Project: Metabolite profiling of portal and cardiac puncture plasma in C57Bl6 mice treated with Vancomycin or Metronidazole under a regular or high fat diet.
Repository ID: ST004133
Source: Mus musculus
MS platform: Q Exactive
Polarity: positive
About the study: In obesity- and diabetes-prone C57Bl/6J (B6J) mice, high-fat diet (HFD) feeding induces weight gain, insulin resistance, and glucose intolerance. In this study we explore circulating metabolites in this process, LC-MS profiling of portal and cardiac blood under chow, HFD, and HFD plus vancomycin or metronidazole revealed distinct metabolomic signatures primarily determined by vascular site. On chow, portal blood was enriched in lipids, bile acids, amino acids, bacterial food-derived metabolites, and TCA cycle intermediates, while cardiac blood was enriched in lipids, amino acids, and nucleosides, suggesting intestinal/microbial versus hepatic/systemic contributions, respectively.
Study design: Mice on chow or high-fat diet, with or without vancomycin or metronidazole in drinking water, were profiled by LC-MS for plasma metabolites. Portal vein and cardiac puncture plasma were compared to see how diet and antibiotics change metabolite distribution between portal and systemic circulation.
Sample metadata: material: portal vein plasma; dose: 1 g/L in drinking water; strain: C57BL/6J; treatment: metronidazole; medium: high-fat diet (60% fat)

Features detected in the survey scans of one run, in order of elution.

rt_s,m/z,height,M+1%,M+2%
118,224.184,2.8e5,-,-
118,133.085,2.1e5,-,-
118,250.054,1.8e5,-,-
118,87.080,4.1e5,-,-
118,141.000,4.0e5,-,-
118,105.090,3.5e5,-,-
118,203.127,2.1e5,-,-
118,73.064,1.7e5,-,-
118,225.061,1.6e5,-,-
119,83.060,1.1e6,-,-
119,219.021,7.0e5,-,-
119,286.210,6.1e5,-,-
119,79.021,5.7e5,-,-
119,182.019,1.8e5,-,-
119,274.076,9.6e5,11,-
119,140.106,4.2e5,-,-
119,232.068,2.8e5,-,-
119,370.352,2.7e5,-,-
119,206.065,2.4e5,-,-
119,190.085,2.1e5,-,-
119,145.060,2.0e5,-,-
119,174.050,3.1e5,-,-
119,240.151,1.6e5,-,-
120,130.049,2.0e5,-,-
120,89.059,2.0e5,-,-
120,554.052,1.6e5,42,-
120,336.051,6.6e5,-,-
120,256.174,4.8e5,-,-
120,285.045,4.6e5,-,-
120,177.043,3.8e5,-,-
121,713.061,1.4e6,12,75
121,338.048,1.3e6,-,-
121,446.051,9.8e5,-,-
121,340.045,9.7e5,-,-
121,444.054,8.2e5,-,-
121,717.055,6.5e5,8,42
121,448.048,5.4e5,-,-
121,393.048,3.2e5,-,-
121,287.042,2.9e5,-,-
121,223.987,2.8e5,-,-
